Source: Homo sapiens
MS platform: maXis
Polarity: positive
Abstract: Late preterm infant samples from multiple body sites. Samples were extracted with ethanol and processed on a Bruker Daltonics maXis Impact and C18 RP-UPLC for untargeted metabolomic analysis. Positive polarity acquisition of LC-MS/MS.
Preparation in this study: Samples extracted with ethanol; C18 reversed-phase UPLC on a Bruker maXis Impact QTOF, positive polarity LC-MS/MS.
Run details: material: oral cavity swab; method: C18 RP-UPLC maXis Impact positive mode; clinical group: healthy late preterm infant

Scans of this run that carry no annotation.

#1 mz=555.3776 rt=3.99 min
86.1019 (91), 89.0643 (371), 102.0721 (106), 105.0364 (92), 133.0910 (667), 144.0839 (99), 177.1209 (310), 198.1936 (999), 199.1955 (113), 229.1647 (104), 247.0964 (105), 259.0946 (110), 277.1089 (116), 311.2833 (123), 325.1202 (114), 337.1234 (91), 357.1482 (106), 553.3256 (157)

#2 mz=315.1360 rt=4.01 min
105.0383 (354), 106.0418 (27), 149.0661 (999), 150.0694 (85), 156.1452 (189)

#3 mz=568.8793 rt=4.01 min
80.0591 (76), 87.0481 (96), 89.0643 (527), 102.0714 (145), 107.0753 (65), 124.0859 (143), 131.0758 (74), 133.0918 (999), 144.0829 (148), 149.0663 (62), 155.1084 (91), 175.1043 (68), 177.1201 (398), 184.0806 (127), 221.1480 (94), 261.1144 (119), 337.1173 (94), 567.3269 (207)

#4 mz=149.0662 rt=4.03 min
77.0432 (292), 78.0465 (31), 95.0541 (402), 96.0594 (38), 105.0400 (999), 106.0444 (52), 149.0670 (171)

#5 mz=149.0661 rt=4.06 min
77.0423 (316), 91.0611 (22), 95.0533 (322), 96.0576 (24), 105.0406 (999), 106.0442 (86), 149.0666 (194)

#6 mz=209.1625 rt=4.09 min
77.0439 (38), 95.0530 (124), 105.0387 (999), 105.0759 (39), 106.0406 (63), 149.0658 (441), 149.1026 (38), 150.0691 (33)

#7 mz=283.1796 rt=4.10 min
94.0702 (77), 95.0531 (64), 96.0849 (891), 97.0855 (59), 105.0403 (71), 107.0540 (365), 124.0811 (999), 125.0825 (91), 133.0700 (62), 179.0101 (70), 192.1493 (58), 197.0208 (94), 207.1561 (72), 211.0849 (125), 215.0330 (158), 237.1693 (310), 263.2221 (251), 281.2354 (178)

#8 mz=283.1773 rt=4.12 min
95.0783 (78), 96.0849 (700), 105.0386 (169), 107.0524 (157), 107.0898 (74), 124.0808 (832), 151.1280 (82), 152.1384 (187), 179.0102 (91), 197.0206 (119), 207.1558 (75), 211.0833 (130), 215.0290 (171), 235.2244 (172), 237.1685 (222), 263.2227 (999), 264.2217 (173), 281.2351 (645)

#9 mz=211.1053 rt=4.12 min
77.0426 (39), 93.0734 (23), 95.0536 (101), 105.0382 (999), 106.0419 (47), 133.1052 (22), 145.1090 (25), 149.0661 (437), 150.0696 (47)

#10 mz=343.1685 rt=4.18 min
105.0379 (999), 106.0408 (84), 107.0919 (36), 109.0667 (46), 123.0869 (38), 133.1070 (35), 149.0643 (65), 153.0976 (41), 159.1259 (37), 163.0821 (924), 164.0850 (123), 167.0772 (67), 168.1805 (57), 181.0587 (102), 181.1395 (32), 184.1430 (53), 214.1880 (135), 215.0320 (36)

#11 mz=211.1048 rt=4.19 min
77.0429 (71), 95.0528 (120), 105.0379 (999), 105.0742 (34), 106.0419 (60), 149.0657 (416), 150.0679 (22), 175.0708 (25), 203.1049 (48)

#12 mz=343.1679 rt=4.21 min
93.0740 (38), 105.0380 (999), 106.0402 (47), 123.0870 (58), 125.1020 (36), 130.0689 (48), 145.0708 (126), 147.1222 (59), 149.1038 (37), 151.1196 (51), 163.0821 (943), 164.0857 (122), 167.0788 (38), 181.0555 (97), 181.1402 (58), 184.0790 (44), 247.0955 (70), 295.2124 (119)
